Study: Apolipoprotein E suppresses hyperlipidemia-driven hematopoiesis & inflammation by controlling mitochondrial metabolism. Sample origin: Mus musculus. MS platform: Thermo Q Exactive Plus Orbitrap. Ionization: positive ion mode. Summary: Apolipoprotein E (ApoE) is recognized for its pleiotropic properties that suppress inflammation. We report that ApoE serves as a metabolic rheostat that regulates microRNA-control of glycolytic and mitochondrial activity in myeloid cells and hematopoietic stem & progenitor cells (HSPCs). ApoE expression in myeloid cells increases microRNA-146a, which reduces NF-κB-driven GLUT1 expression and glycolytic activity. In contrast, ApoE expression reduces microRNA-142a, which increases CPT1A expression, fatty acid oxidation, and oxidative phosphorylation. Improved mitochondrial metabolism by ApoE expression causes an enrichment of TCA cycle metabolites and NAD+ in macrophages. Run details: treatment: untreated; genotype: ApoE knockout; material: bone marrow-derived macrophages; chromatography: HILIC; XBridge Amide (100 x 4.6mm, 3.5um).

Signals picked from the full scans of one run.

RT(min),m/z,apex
2.07,288.087,4.0e4
2.10,83.063,1.1e5
2.13,121.970,3.7e4
2.16,332.331,4.4e4
2.16,230.810,4.0e4
2.22,246.243,3.8e4
2.22,320.716,3.3e4
2.25,366.158,2.7e4
2.28,331.061,1.3e5
2.28,210.053,1.2e5
2.28,282.980,7.1e4
2.28,194.079,6.4e4
2.28,251.032,5.7e4
2.28,315.087,5.0e4
2.28,228.813,3.9e4
2.28,188.825,3.7e4
2.28,275.095,3.3e4
2.28,294.074,3.1e4
2.28,236.915,2.9e4
2.28,262.758,2.7e4
2.30,202.969,4.7e5
2.30,267.006,1.3e5
2.30,234.917,1.2e5
2.30,286.310,6.7e4
2.30,316.920,4.7e4
2.30,258.279,3.9e4
2.30,302.983,3.2e4
2.30,293.105,2.9e4
2.33,281.090,3.4e5
2.33,230.248,9.4e4
2.33,274.238,5.7e4
2.33,428.140,4.4e4
2.33,476.306,3.6e4
2.33,238.048,3.4e4
2.36,409.183,9.6e4
2.36,388.254,7.1e4
2.36,453.209,6.4e4
2.36,432.280,5.5e4
2.36,380.191,5.3e4
2.36,184.062,4.9e4
2.36,153.063,4.9e4
2.36,393.209,4.7e4
2.36,133.076,4.5e4
2.36,497.235,4.5e4
2.36,241.118,4.2e4
2.39,365.157,1.0e5
2.39,321.131,9.8e4
2.39,300.201,8.2e4
2.39,344.227,7.9e4
2.39,349.183,7.0e4
2.42,146.165,3.0e5
2.42,261.131,2.0e5
2.42,305.157,1.3e5
2.42,294.929,9.2e4
2.42,256.175,8.1e4
2.42,246.784,5.7e4
2.42,402.098,5.6e4
2.42,296.928,4.9e4
2.42,230.916,3.8e4
2.42,376.932,3.7e4
2.42,379.992,3.6e4
2.42,208.025,3.4e4
2.42,79.992,3.0e4
2.42,238.987,2.9e4
2.42,200.043,2.9e4
2.42,183.024,2.9e4
2.42,215.983,2.8e4
2.45,222.005,6.1e5
2.45,146.019,5.5e5
2.45,218.943,4.8e5
2.45,237.979,3.8e5
2.45,241.049,3.6e5
2.45,278.956,2.0e5
2.45,247.004,1.1e5
2.45,240.066,9.5e4
2.45,161.993,7.8e4
2.45,220.941,7.7e4
2.45,180.978,6.8e4
2.45,360.958,6.0e4
2.45,260.160,5.3e4
2.45,381.168,5.2e4
2.45,213.934,5.0e4
2.45,81.047,4.8e4
2.45,244.787,4.4e4
2.45,181.015,4.0e4
2.45,339.017,3.7e4
2.45,263.031,3.5e4
2.45,307.062,3.4e4
2.45,139.988,3.2e4
2.45,214.943,2.9e4
2.45,350.111,2.8e4
2.48,217.105,3.0e5
2.48,277.105,1.4e5
2.48,262.978,1.2e5
2.48,233.078,9.9e4
2.48,265.116,9.7e4
2.48,323.040,6.0e4
2.48,386.124,3.6e4
2.48,364.016,3.6e4
2.51,304.061,4.8e4
2.51,200.004,4.7e4
2.51,344.982,4.1e4
2.51,297.991,3.7e4
2.51,181.020,3.0e4
2.51,167.055,3.0e4
2.51,157.974,3.0e4
2.51,182.026,2.8e4
2.53,118.086,1.1e6
2.53,122.081,9.7e5
2.53,280.954,3.0e4
2.56,240.028,7.4e4
2.65,83.063,1.0e5
2.71,508.318,4.8e4
2.71,375.098,4.0e4
2.71,173.078,3.4e4
2.77,90.055,1.2e6
2.79,492.324,8.6e5
2.79,475.297,1.1e5
2.79,83.064,4.2e4
2.82,83.063,1.1e5
2.82,515.268,4.9e4
2.85,891.353,2.8e5
2.85,672.342,2.3e5
2.85,685.434,1.0e5
2.85,797.161,9.7e4
2.88,776.231,5.2e5
2.88,98.488,4.7e5
2.88,701.408,3.7e5
2.88,850.249,3.5e5
2.91,506.384,1.1e6
2.91,702.212,9.4e5
2.91,72.814,6.4e5
2.91,659.287,4.3e5
2.91,519.380,3.3e5
2.91,758.220,3.2e5
2.91,72.813,3.0e5
2.91,98.486,2.8e5
2.91,75.608,2.8e5
2.91,684.202,2.7e5
2.91,849.504,2.6e5
2.91,851.521,2.4e5
2.91,825.505,2.3e5
2.91,832.240,2.3e5
2.91,649.124,2.0e5
2.91,853.532,1.8e5
2.91,700.312,1.6e5
2.91,722.608,1.6e5
2.91,527.314,1.5e5
2.91,458.313,1.4e5
2.91,84.057,1.4e5
2.91,575.490,1.2e5
2.93,814.557,1.2e6
2.93,385.273,1.1e6
2.93,480.369,1.1e6
2.93,72.701,9.5e5
2.93,471.251,8.7e5
2.93,433.295,8.4e5
2.93,387.290,8.2e5
2.93,429.240,6.5e5
2.93,419.316,6.4e5
2.93,463.342,6.0e5
2.93,491.348,5.4e5
2.93,361.274,5.3e5
2.93,499.282,4.7e5
2.93,686.357,4.3e5
2.93,480.157,4.2e5
2.93,638.337,4.0e5
2.93,537.536,3.9e5
2.93,458.384,3.3e5
2.93,447.347,3.3e5
2.93,508.401,3.2e5
2.93,461.326,3.1e5
2.93,506.254,3.0e5
2.93,345.184,2.9e5
2.93,867.515,2.7e5
2.93,389.305,2.7e5
2.93,858.526,2.6e5
2.93,621.310,2.4e5
2.93,843.515,2.4e5
2.93,413.266,2.3e5
2.93,541.393,2.2e5
2.93,474.380,2.1e5
2.93,488.394,2.0e5
2.93,827.521,1.8e5
2.93,371.101,1.7e5
2.93,871.543,1.6e5
2.93,429.373,1.6e5
2.93,558.436,1.6e5
2.93,428.374,1.4e5
2.93,456.405,1.4e5
2.93,444.298,1.4e5
2.96,169.159,6.9e5
2.96,141.127,6.0e5
2.96,812.542,5.1e5
2.96,463.317,4.9e5
2.96,423.251,4.3e5
2.96,455.277,4.1e5
2.96,441.261,3.1e5
2.96,414.358,2.4e5
2.96,430.352,2.3e5
2.96,488.325,1.9e5
2.96,821.529,1.9e5
2.96,483.308,1.4e5
2.96,475.379,1.4e5
2.99,358.295,1.1e6
2.99,389.269,1.0e6
2.99,377.232,7.3e5
2.99,344.279,6.7e5
2.99,538.520,6.4e5
2.99,415.188,6.2e5
2.99,670.326,5.6e5
2.99,427.245,5.4e5
2.99,464.301,5.3e5
2.99,388.342,5.3e5
2.99,417.300,5.1e5
2.99,190.050,4.6e5
2.99,388.305,4.0e5
2.99,155.143,3.8e5
2.99,430.389,3.5e5
2.99,279.159,3.2e5
2.99,416.301,3.1e5
2.99,432.332,3.0e5
2.99,494.348,2.9e5
2.99,353.306,2.7e5
2.99,468.441,2.6e5
3.02,342.300,1.1e6
3.02,379.248,1.1e6
3.02,444.380,1.1e6
3.02,723.660,1.0e6
3.02,396.275,9.8e5
3.02,436.269,9.7e5
3.02,360.181,9.4e5
3.02,387.157,9.1e5
3.02,173.133,8.9e5
3.02,325.274,8.7e5
3.02,374.290,7.7e5
3.02,191.143,7.2e5
3.02,355.368,7.2e5
3.02,208.170,6.9e5
3.02,341.305,6.8e5
3.02,328.285,6.5e5
3.02,360.311,6.0e5
3.02,429.261,5.9e5
3.02,343.154,5.9e5
3.02,343.284,5.8e5
3.02,466.317,5.7e5
3.02,113.096,5.4e5
3.02,163.148,5.2e5
3.02,163.075,5.2e5
3.02,440.409,5.1e5
3.02,419.282,5.0e5
3.02,311.258,5.0e5
3.02,369.352,4.7e5
3.02,371.315,4.6e5
3.02,369.299,4.6e5
3.02,425.267,4.3e5
3.02,183.138,3.8e5
3.02,441.788,3.7e5
3.02,360.274,3.2e5
3.02,370.331,3.0e5
3.02,308.143,3.0e5
3.02,485.288,2.9e5
3.02,311.179,2.9e5
3.02,361.236,2.9e5
3.02,536.504,2.8e5
3.02,399.288,2.8e5
3.02,335.199,2.8e5
3.02,390.321,2.8e5
3.02,399.215,2.4e5
3.02,792.574,2.3e5
3.04,422.384,1.0e6
3.04,283.227,1.0e6
3.04,122.081,1.0e6
3.04,413.230,9.4e5
3.04,378.358,9.4e5
3.04,209.177,8.1e5
3.04,307.167,7.5e5
3.04,389.173,6.9e5
3.04,333.206,6.8e5
3.04,408.238,6.4e5
3.04,316.248,6.4e5
3.04,451.305,6.3e5
3.04,430.243,5.9e5
3.04,330.264,5.9e5
3.04,418.316,5.7e5
3.04,346.259,5.0e5
3.04,372.311,4.9e5
3.04,358.331,4.7e5
3.04,373.199,4.5e5
3.04,410.374,4.2e5
3.04,392.254,3.7e5
3.04,459.214,3.7e5
3.04,380.207,3.5e5
3.04,370.294,3.4e5
3.04,223.097,3.1e5
3.04,363.288,2.4e5
3.07,473.324,1.1e6
3.07,328.248,1.0e6
3.07,423.274,9.6e5
3.07,375.214,8.5e5
3.07,269.100,8.1e5
3.07,501.376,8.0e5
3.07,355.283,8.0e5
3.07,415.282,7.8e5
3.07,385.293,7.6e5
3.07,531.366,7.2e5
3.07,457.350,7.0e5
3.07,293.151,6.6e5
3.07,251.201,6.5e5
3.07,751.510,6.4e5
3.07,410.254,5.8e5
3.07,237.185,5.4e5
3.07,429.297,5.2e5
3.07,281.248,4.8e5
3.07,399.325,4.7e5
3.07,487.340,4.3e5
3.07,421.257,4.0e5
3.07,440.301,3.9e5
3.07,383.331,3.8e5
3.07,307.227,3.6e5
3.07,185.154,3.5e5
3.07,331.248,3.2e5
3.07,353.266,3.2e5
3.07,358.258,2.8e5
3.10,561.376,1.2e6
3.10,443.334,1.1e6
3.10,429.319,1.1e6
3.10,517.350,1.1e6
3.10,333.300,1.1e6
3.10,487.360,9.1e5
3.10,554.462,9.0e5
3.10,598.489,8.6e5
3.10,599.390,8.3e5
3.10,401.267,8.1e5
3.10,322.259,7.9e5
3.10,403.245,7.7e5
3.10,575.391,6.8e5
3.10,355.224,6.6e5
3.10,382.222,6.6e5
3.10,381.315,6.0e5
3.10,299.258,5.2e5
3.10,328.321,5.2e5
3.10,367.336,5.0e5
3.10,98.320,4.8e5
3.10,285.243,4.1e5
3.10,414.320,4.1e5
3.10,298.238,4.0e5
3.10,314.232,3.6e5
3.10,383.278,3.1e5
3.10,335.222,2.5e5
3.13,300.217,1.0e6
3.13,605.403,1.0e6
3.13,253.216,9.7e5
3.13,473.345,9.5e5
3.13,649.427,9.4e5
3.13,271.227,8.9e5
3.13,364.306,8.2e5
3.13,410.347,8.0e5
3.13,366.321,8.0e5
3.13,341.266,7.7e5
3.13,317.269,7.6e5
3.13,387.272,6.9e5
3.13,642.514,6.8e5
3.13,531.387,6.8e5
3.13,619.417,6.3e5
3.13,294.155,6.1e5
3.13,352.248,6.1e5
3.13,295.154,5.7e5
3.13,300.290,5.0e5
3.13,277.144,4.9e5
3.13,288.253,4.9e5
3.13,686.539,4.9e5
3.13,312.181,4.5e5
3.13,546.401,4.5e5
3.13,378.321,3.8e5
3.13,332.243,3.6e5
3.13,283.190,3.6e5
3.13,260.186,3.4e5
3.13,330.227,3.1e5
3.13,379.282,3.1e5
3.13,340.211,2.6e5
3.13,346.222,2.5e5
3.13,360.238,2.4e5
3.15,294.264,1.2e6
3.15,341.209,1.1e6
3.15,628.498,1.1e6
3.15,329.209,1.0e6
3.15,352.306,9.8e5
3.15,357.300,9.6e5
3.15,454.374,7.4e5
3.15,353.209,7.3e5
3.15,227.164,7.2e5
3.15,517.371,7.1e5
3.15,191.179,6.7e5
3.15,286.201,6.7e5
3.15,230.175,6.7e5
3.15,325.235,6.4e5
3.15,239.201,5.9e5
3.15,352.160,4.6e5
3.15,384.238,4.2e5
